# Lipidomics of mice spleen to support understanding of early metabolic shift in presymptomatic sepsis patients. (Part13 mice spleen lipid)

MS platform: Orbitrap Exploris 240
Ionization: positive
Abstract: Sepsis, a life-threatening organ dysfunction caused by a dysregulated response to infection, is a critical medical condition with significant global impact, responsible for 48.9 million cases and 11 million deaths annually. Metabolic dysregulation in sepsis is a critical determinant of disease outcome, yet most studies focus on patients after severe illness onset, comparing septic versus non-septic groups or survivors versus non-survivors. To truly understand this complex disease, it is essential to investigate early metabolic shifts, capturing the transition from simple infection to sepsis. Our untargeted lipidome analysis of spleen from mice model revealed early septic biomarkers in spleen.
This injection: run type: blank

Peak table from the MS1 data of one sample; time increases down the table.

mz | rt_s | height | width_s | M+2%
1071.792 | 1063 | 5.5e4 | 18 | -
1159.355 | 1064 | 6.3e4 | 7 | -
789.077 | 1064 | 5.8e4 | 16 | -
760.228 | 1065 | 7.0e4 | 8 | -
894.999 | 1065 | 6.8e4 | 31 | -
557.446 | 1065 | 6.3e4 | 171 | -
704.780 | 1065 | 4.7e4 | 6 | -
427.267 | 1065 | 4.7e4 | 13 | -
1006.973 | 1065 | 8.2e4 | 7 | -
705.521 | 1065 | 6.2e4 | 7 | -
1020.768 | 1065 | 4.9e4 | 13 | -
991.734 | 1066 | 5.1e4 | 9 | -
955.867 | 1066 | 5.1e4 | 7 | -
950.911 | 1066 | 1.2e5 | 7 | -
1007.976 | 1066 | 8.6e4 | 9 | -
953.376 | 1066 | 6.2e4 | 14 | -
549.918 | 1067 | 4.8e4 | 21 | -
818.592 | 1068 | 7.8e4 | 22 | -
1101.813 | 1068 | 5.6e4 | 5 | -
1130.335 | 1068 | 5.1e4 | 11 | -
861.633 | 1068 | 4.8e4 | 5 | -
811.604 | 1068 | 8.4e4 | 57 | -
801.586 | 1068 | 8.4e4 | 6 | -
578.437 | 1068 | 7.5e4 | 28 | -
775.565 | 1068 | 7.5e4 | 27 | -
914.677 | 1068 | 6.7e4 | 24 | -
865.528 | 1068 | 6.0e4 | 29 | -
691.506 | 1068 | 5.4e4 | 5 | -
741.545 | 1068 | 5.0e4 | 7 | -
615.454 | 1069 | 7.5e4 | 19 | -
830.609 | 1070 | 7.8e4 | 14 | -
820.601 | 1070 | 6.5e4 | 12 | -
798.928 | 1070 | 6.1e4 | 7 | -
497.424 | 1070 | 6.0e4 | 91 | -
793.579 | 1070 | 5.1e4 | 8 | -
212.143 | 1070 | 4.8e4 | 22 | -
758.223 | 1070 | 6.5e4 | 6 | -
953.581 | 1070 | 5.4e4 | 27 | -
609.881 | 1070 | 5.0e4 | 4 | -
427.267 | 1070 | 4.9e4 | 12 | -
834.615 | 1071 | 6.9e4 | 21 | -
855.970 | 1071 | 6.6e4 | 17 | -
772.567 | 1072 | 7.4e4 | 13 | -
755.553 | 1072 | 6.9e4 | 12 | -
529.414 | 1072 | 6.2e4 | 9 | -
1020.988 | 1072 | 7.2e4 | 7 | -
825.604 | 1072 | 5.9e4 | 11 | -
527.402 | 1072 | 4.6e4 | 8 | -
833.606 | 1073 | 5.3e4 | 8 | -
766.569 | 1073 | 4.8e4 | 5 | -
964.925 | 1074 | 9.7e4 | 7 | -
969.885 | 1074 | 7.2e4 | 3 | -
521.829 | 1074 | 6.3e4 | 84 | -
849.629 | 1074 | 5.6e4 | 7 | -
499.816 | 1074 | 5.5e4 | 7 | -
241.204 | 1074 | 4.7e4 | 4 | -
806.594 | 1074 | 7.1e4 | 21 | -
799.588 | 1074 | 5.7e4 | 7 | -
346.880 | 1074 | 4.7e4 | 4 | -
291.253 | 1074 | 4.7e4 | 11 | -
895.334 | 1075 | 6.6e4 | 13 | -
439.382 | 1075 | 5.4e4 | 7 | -
469.296 | 1075 | 5.2e4 | 6 | -
1130.337 | 1076 | 5.5e4 | 4 | -
1014.752 | 1076 | 5.2e4 | 5 | -
775.066 | 1076 | 4.7e4 | 7 | -
767.562 | 1076 | 8.2e4 | 16 | -
779.577 | 1076 | 5.8e4 | 13 | -
978.945 | 1077 | 6.0e4 | 5 | -
251.000 | 1077 | 5.3e4 | 38 | -
991.734 | 1077 | 5.3e4 | 6 | -
865.530 | 1077 | 5.3e4 | 11 | -
488.872 | 1077 | 4.9e4 | 23 | -
673.494 | 1077 | 4.9e4 | 3 | -
847.620 | 1078 | 6.3e4 | 3 | -
757.556 | 1078 | 6.2e4 | 15 | -
799.082 | 1078 | 6.0e4 | 6 | -
573.441 | 1078 | 6.0e4 | 15 | -
894.663 | 1078 | 5.9e4 | 18 | -
656.494 | 1078 | 5.6e4 | 63 | -
812.596 | 1078 | 5.4e4 | 4 | -
595.372 | 1078 | 5.1e4 | 23 | -
735.536 | 1078 | 4.8e4 | 4 | -
770.229 | 1078 | 4.6e4 | 6 | -
1043.273 | 1078 | 7.5e4 | 50 | -
819.594 | 1078 | 5.3e4 | 12 | -
601.374 | 1078 | 5.2e4 | 13 | -
891.650 | 1078 | 5.2e4 | 4 | -
499.816 | 1078 | 5.1e4 | 5 | -
862.625 | 1079 | 6.2e4 | 4 | -
854.624 | 1079 | 5.6e4 | 11 | -
402.358 | 1079 | 5.4e4 | 112 | -
611.628 | 1079 | 5.2e4 | 18 | -
1041.634 | 1079 | 5.1e4 | 50 | -
590.551 | 1079 | 4.6e4 | 41 | -
477.301 | 1080 | 6.4e4 | 9 | -
719.538 | 1080 | 6.2e4 | 5 | -
1035.005 | 1080 | 5.9e4 | 4 | -
717.522 | 1080 | 5.7e4 | 12 | -
964.780 | 1080 | 5.1e4 | 10 | -
559.424 | 1080 | 4.9e4 | 7 | -
895.334 | 1080 | 4.7e4 | 4 | -
848.627 | 1080 | 5.3e4 | 7 | -
823.603 | 1080 | 5.1e4 | 4 | -
743.214 | 1080 | 4.6e4 | 7 | -
840.625 | 1081 | 6.5e4 | 28 | -
1159.356 | 1081 | 6.1e4 | 14 | -
488.301 | 1081 | 5.8e4 | 23 | -
796.086 | 1081 | 5.5e4 | 7 | -
769.564 | 1081 | 5.5e4 | 5 | -
788.578 | 1082 | 6.3e4 | 21 | -
783.575 | 1082 | 5.6e4 | 7 | -
760.548 | 1082 | 5.9e4 | 13 | -
585.443 | 1082 | 5.9e4 | 18 | -
601.472 | 1082 | 5.7e4 | 16 | -
804.086 | 1082 | 5.4e4 | 5 | -
1014.753 | 1082 | 5.4e4 | 12 | -
406.389 | 1082 | 5.1e4 | 12 | -
796.743 | 1082 | 4.9e4 | 6 | -
674.504 | 1083 | 7.8e4 | 56 | -
792.574 | 1083 | 7.0e4 | 4 | -
794.582 | 1083 | 6.9e4 | 11 | -
705.520 | 1083 | 5.5e4 | 11 | -
497.424 | 1083 | 5.2e4 | 5 | -
609.881 | 1083 | 4.8e4 | 17 | -
1049.802 | 1083 | 4.8e4 | 9 | -
920.558 | 1084 | 5.3e4 | 8 | -
992.958 | 1084 | 5.8e4 | 4 | -
1068.647 | 1084 | 5.4e4 | 6 | -
683.601 | 1084 | 4.7e4 | 6 | -
832.609 | 1085 | 6.6e4 | 5 | -
801.587 | 1085 | 6.3e4 | 12 | -
587.868 | 1085 | 6.0e4 | 20 | -
914.678 | 1085 | 6.0e4 | 16 | -
793.580 | 1085 | 5.2e4 | 7 | -
801.717 | 1085 | 4.9e4 | 6 | -
836.622 | 1086 | 7.0e4 | 13 | -
800.716 | 1086 | 5.7e4 | 14 | -
782.582 | 1086 | 5.6e4 | 11 | -
841.615 | 1086 | 5.3e4 | 5 | -
498.901 | 1086 | 4.9e4 | 26 | -
311.930 | 1086 | 4.8e4 | 16 | -
691.507 | 1087 | 8.4e4 | 5 | -
798.926 | 1087 | 7.2e4 | 18 | -
745.456 | 1087 | 5.8e4 | 6 | -
734.528 | 1087 | 5.1e4 | 26 | -
902.660 | 1087 | 5.1e4 | 5 | -
714.527 | 1087 | 4.6e4 | 6 | -
787.076 | 1088 | 7.4e4 | 9 | -
521.829 | 1088 | 6.9e4 | 6 | -
893.664 | 1088 | 4.9e4 | 5 | -
898.667 | 1088 | 7.4e4 | 35 | -
758.221 | 1088 | 6.2e4 | 20 | -
789.078 | 1088 | 6.1e4 | 16 | -
666.687 | 1088 | 5.1e4 | 23 | -
637.470 | 1088 | 4.8e4 | 5 | -
965.714 | 1089 | 6.2e4 | 38 | -
814.598 | 1089 | 5.7e4 | 5 | -
673.493 | 1089 | 5.7e4 | 10 | -
765.060 | 1089 | 5.0e4 | 9 | -
807.591 | 1090 | 6.4e4 | 4 | -
652.412 | 1090 | 5.1e4 | 75 | -
956.710 | 1090 | 6.8e4 | 9 | -
855.970 | 1090 | 5.8e4 | 8 | -
743.045 | 1090 | 5.5e4 | 13 | -
1159.355 | 1090 | 4.9e4 | 7 | -
745.216 | 1090 | 4.7e4 | 8 | -
500.379 | 1090 | 4.6e4 | 22 | -
469.296 | 1091 | 6.5e4 | 24 | -
934.681 | 1091 | 5.9e4 | 16 | -
848.627 | 1091 | 5.8e4 | 7 | -
719.536 | 1091 | 5.7e4 | 11 | -
833.605 | 1091 | 5.7e4 | 8 | -
794.247 | 1091 | 5.6e4 | 12 | -
508.457 | 1091 | 5.3e4 | 31 | -
905.661 | 1091 | 4.6e4 | 6 | -
628.500 | 1092 | 9.8e4 | 276 | -
784.575 | 1092 | 6.5e4 | 11 | -
789.482 | 1092 | 4.7e4 | 18 | -
498.400 | 1092 | 4.7e4 | 5 | -
760.228 | 1092 | 8.3e4 | 9 | -
569.420 | 1092 | 5.7e4 | 11 | -
484.348 | 1092 | 5.5e4 | 7 | -
447.904 | 1092 | 4.7e4 | 19 | -
750.883 | 1092 | 4.6e4 | 9 | -
587.868 | 1093 | 5.5e4 | 11 | -
571.429 | 1093 | 5.3e4 | 9 | -
364.342 | 1093 | 4.9e4 | 11 | -
436.400 | 1094 | 8.1e4 | 208 | -
832.608 | 1094 | 7.2e4 | 7 | -
731.037 | 1094 | 7.1e4 | 7 | -
403.353 | 1094 | 6.7e4 | 61 | -
541.450 | 1094 | 5.8e4 | 81 | -
521.829 | 1094 | 5.7e4 | 25 | -
477.302 | 1094 | 5.7e4 | 12 | -
834.616 | 1094 | 7.5e4 | 14 | -
406.389 | 1094 | 5.4e4 | 18 | -
653.408 | 1094 | 5.3e4 | 17 | -
1020.770 | 1094 | 4.9e4 | 5 | -
1034.823 | 1095 | 6.6e4 | 90 | -
675.508 | 1095 | 6.4e4 | 15 | -
1043.773 | 1095 | 6.0e4 | 12 | -
740.885 | 1095 | 4.9e4 | 12 | -
890.650 | 1095 | 4.7e4 | 4 | -
743.545 | 1095 | 8.4e4 | 21 | -
663.166 | 1095 | 7.4e4 | 39 | -
779.571 | 1095 | 6.5e4 | 5 | -
711.856 | 1095 | 6.3e4 | 5 | -
1063.785 | 1095 | 6.1e4 | 157 | -
520.436 | 1095 | 5.6e4 | 10 | -
369.428 | 1095 | 5.6e4 | 94 | -
983.716 | 1095 | 5.5e4 | 54 | -
762.562 | 1096 | 9.9e4 | 6 | -
876.637 | 1096 | 6.5e4 | 6 | -
1020.990 | 1096 | 5.9e4 | 4 | -
835.617 | 1096 | 5.8e4 | 10 | -
1130.335 | 1097 | 6.2e4 | 16 | -
816.098 | 1097 | 5.7e4 | 5 | -
659.514 | 1097 | 5.1e4 | 22 | -
768.564 | 1097 | 5.1e4 | 8 | -
609.881 | 1097 | 4.6e4 | 11 | -
757.648 | 1097 | 4.6e4 | 22 | -
687.507 | 1097 | 9.3e4 | 51 | -
775.066 | 1097 | 7.3e4 | 7 | -
732.447 | 1097 | 6.5e4 | 40 | -
1080.792 | 1097 | 5.8e4 | 27 | -
760.550 | 1098 | 8.7e4 | 7 | -
856.305 | 1098 | 8.4e4 | 77 | -
585.443 | 1098 | 7.2e4 | 23 | -
534.283 | 1098 | 6.3e4 | 89 | -
819.595 | 1098 | 5.9e4 | 5 | -
557.348 | 1098 | 5.8e4 | 11 | -
516.374 | 1098 | 4.9e4 | 30 | -
803.590 | 1099 | 8.6e4 | 36 | -
922.677 | 1099 | 5.9e4 | 5 | -
578.939 | 1099 | 5.5e4 | 6 | -
569.419 | 1099 | 5.3e4 | 7 | -
772.567 | 1099 | 8.1e4 | 7 | -
808.594 | 1099 | 7.8e4 | 7 | -
830.609 | 1099 | 7.3e4 | 18 | -
549.918 | 1099 | 5.4e4 | 7 | -
820.602 | 1100 | 8.0e4 | 65 | -
631.393 | 1100 | 6.2e4 | 44 | -
719.289 | 1100 | 6.1e4 | 5 | -
748.216 | 1100 | 6.1e4 | 6 | -
607.960 | 1100 | 5.9e4 | 32 | -
767.065 | 1100 | 5.4e4 | 14 | -
765.228 | 1100 | 5.3e4 | 4 | -
470.332 | 1100 | 4.9e4 | 11 | -
710.521 | 1101 | 6.9e4 | 16 | -
769.898 | 1101 | 6.9e4 | 4 | -
439.382 | 1101 | 5.9e4 | 27 | -
617.385 | 1101 | 5.2e4 | 14 | -
741.544 | 1101 | 8.4e4 | 5 | -
691.507 | 1101 | 5.6e4 | 9 | -
673.414 | 1101 | 5.0e4 | 12 | -
728.536 | 1102 | 8.2e4 | 10 | -
840.625 | 1102 | 8.0e4 | 34 | -
659.481 | 1102 | 7.7e4 | 36 | -
861.631 | 1102 | 6.9e4 | 10 | -
755.552 | 1102 | 6.1e4 | 7 | -
615.454 | 1102 | 5.5e4 | 14 | -
220.003 | 1102 | 5.4e4 | 8 | -
855.971 | 1102 | 4.9e4 | 8 | -
595.372 | 1102 | 4.9e4 | 5 | -
796.582 | 1103 | 6.6e4 | 27 | -
836.623 | 1103 | 6.1e4 | 10 | -
719.033 | 1103 | 5.7e4 | 5 | -
488.301 | 1103 | 5.7e4 | 30 | -
997.608 | 1103 | 4.8e4 | 5 | -
767.562 | 1103 | 8.8e4 | 16 | -
578.438 | 1103 | 7.0e4 | 30 | -
792.574 | 1103 | 5.9e4 | 12 | -
965.715 | 1103 | 5.8e4 | 5 | -
875.318 | 1103 | 4.9e4 | 11 | -
797.929 | 1104 | 8.2e4 | 16 | -
636.981 | 1104 | 8.2e4 | 59 | -
788.680 | 1104 | 7.3e4 | 62 | -
933.694 | 1104 | 7.0e4 | 15 | -
796.745 | 1104 | 6.3e4 | 7 | -
1014.751 | 1104 | 6.3e4 | 20 | -
738.044 | 1104 | 6.0e4 | 6 | -
716.520 | 1105 | 1.2e5 | 18 | -
267.003 | 1105 | 5.0e4 | 5 | -
498.901 | 1105 | 4.8e4 | 47 | -
205.086 | 1105 | 4.6e4 | 6 | -
1062.782 | 1105 | 9.4e4 | 205 | -
1090.739 | 1105 | 8.4e4 | 61 | -
894.660 | 1105 | 7.0e4 | 10 | -
229.109 | 1105 | 6.5e4 | 41 | -
658.477 | 1105 | 5.4e4 | 6 | -
775.565 | 1106 | 8.1e4 | 16 | -
760.547 | 1106 | 5.7e4 | 5 | -
835.617 | 1106 | 5.5e4 | 8 | -
571.430 | 1106 | 4.7e4 | 12 | -
972.720 | 1107 | 6.8e4 | 36 | -
491.309 | 1107 | 6.7e4 | 74 | -
1159.357 | 1107 | 6.2e4 | 16 | -
878.648 | 1107 | 6.2e4 | 5 | -
551.345 | 1107 | 5.4e4 | 19 | -
808.592 | 1107 | 5.2e4 | 5 | -
529.414 | 1107 | 5.1e4 | 10 | -
232.092 | 1107 | 5.0e4 | 27 | -
914.678 | 1107 | 8.0e4 | 20 | -
760.229 | 1107 | 7.7e4 | 5 | -
565.855 | 1107 | 6.9e4 | 11 | -
464.431 | 1107 | 6.9e4 | 246 | -
1091.743 | 1107 | 5.8e4 | 93 | -
579.361 | 1107 | 5.3e4 | 5 | -
487.393 | 1108 | 1.5e5 | 122 | -
436.261 | 1108 | 6.2e4 | 43 | -
584.439 | 1108 | 6.0e4 | 7 | -
624.236 | 1108 | 5.8e4 | 49 | -
668.620 | 1108 | 4.8e4 | 8 | -
643.819 | 1108 | 4.8e4 | 3 | -
1020.768 | 1108 | 4.7e4 | 5 | -
740.554 | 1109 | 1.2e5 | 16 | -
702.537 | 1109 | 1.0e5 | 43 | -
817.276 | 1109 | 9.5e4 | 10 | -
735.538 | 1109 | 7.9e4 | 23 | -
557.348 | 1109 | 5.9e4 | 67 | -
1021.702 | 1109 | 5.4e4 | 12 | -
891.648 | 1109 | 5.2e4 | 7 | -
779.576 | 1109 | 8.9e4 | 3 | -
862.623 | 1109 | 7.3e4 | 6 | -
794.582 | 1109 | 7.0e4 | 10 | -
601.374 | 1109 | 5.3e4 | 15 | -
746.561 | 1110 | 9.1e4 | 21 | -
833.606 | 1110 | 7.2e4 | 11 | -
695.521 | 1110 | 5.4e4 | 17 | -
908.864 | 1110 | 5.3e4 | 6 | -
1042.770 | 1110 | 5.2e4 | 3 | -
300.202 | 1110 | 4.9e4 | 11 | -
914.347 | 1111 | 9.5e4 | 10 | -
993.742 | 1111 | 6.8e4 | 115 | -
865.529 | 1111 | 6.7e4 | 44 | -
520.436 | 1111 | 6.0e4 | 18 | -
427.267 | 1111 | 5.6e4 | 53 | -
789.244 | 1111 | 5.4e4 | 4 | -
674.504 | 1111 | 5.3e4 | 19 | -
1100.814 | 1111 | 6.2e4 | 9 | -
890.653 | 1111 | 5.8e4 | 9 | -
656.495 | 1111 | 5.5e4 | 16 | -
726.532 | 1111 | 5.5e4 | 5 | -
791.744 | 1111 | 5.3e4 | 7 | -
220.003 | 1111 | 4.8e4 | 7 | -
1130.337 | 1111 | 4.8e4 | 5 | -
720.874 | 1112 | 1.5e5 | 24 | -
821.604 | 1112 | 7.0e4 | 21 | -
772.568 | 1112 | 6.8e4 | 9 | -
758.057 | 1112 | 6.4e4 | 10 | -
673.494 | 1112 | 5.5e4 | 5 | -
488.872 | 1112 | 5.0e4 | 9 | -
595.372 | 1112 | 4.8e4 | 10 | -
812.598 | 1113 | 5.5e4 | 11 | -
311.930 | 1113 | 4.8e4 | 8 | -
1080.794 | 1113 | 4.6e4 | 4 | -
836.622 | 1113 | 7.6e4 | 26 | -
492.405 | 1113 | 7.0e4 | 149 | -
516.374 | 1113 | 5.3e4 | 15 | -
738.045 | 1113 | 4.7e4 | 5 | -
615.455 | 1114 | 8.6e4 | 12 | -
801.588 | 1114 | 6.5e4 | 29 | -
480.426 | 1114 | 5.8e4 | 51 | -
607.959 | 1114 | 4.9e4 | 4 | -
611.628 | 1114 | 4.7e4 | 22 | -
791.589 | 1115 | 7.7e4 | 76 | -
782.237 | 1115 | 7.1e4 | 8 | -
780.572 | 1115 | 7.0e4 | 18 | -
798.925 | 1115 | 6.6e4 | 12 | -
652.412 | 1115 | 5.3e4 | 5 | -
786.578 | 1115 | 6.0e4 | 18 | -
1072.795 | 1115 | 5.8e4 | 9 | -
768.563 | 1115 | 5.5e4 | 5 | -
797.584 | 1115 | 5.4e4 | 4 | -
902.658 | 1115 | 5.2e4 | 6 | -
675.508 | 1115 | 5.1e4 | 7 | -
447.904 | 1115 | 5.0e4 | 17 | -
403.353 | 1116 | 7.2e4 | 160 | -
815.597 | 1116 | 6.6e4 | 18 | -
825.604 | 1116 | 6.3e4 | 9 | -
956.707 | 1116 | 6.1e4 | 7 | -
691.507 | 1116 | 5.9e4 | 7 | -
786.701 | 1116 | 5.8e4 | 11 | -
695.522 | 1116 | 4.7e4 | 3 | -
473.377 | 1117 | 2.2e5 | 169 | -
1043.772 | 1117 | 6.3e4 | 30 | -
940.687 | 1117 | 6.1e4 | 5 | -
549.918 | 1117 | 6.1e4 | 15 | -
965.715 | 1117 | 5.3e4 | 8 | -
673.414 | 1117 | 5.7e4 | 5 | -
757.648 | 1117 | 5.0e4 | 20 | -
1217.399 | 1117 | 4.8e4 | 9 | -
682.514 | 1118 | 5.7e4 | 11 | -
653.408 | 1118 | 5.7e4 | 11 | -
568.348 | 1118 | 5.7e4 | 159 | -
734.528 | 1118 | 5.6e4 | 10 | -
746.046 | 1118 | 5.1e4 | 7 | -
1020.771 | 1118 | 4.6e4 | 5 | -
992.741 | 1119 | 1.3e5 | 220 | -
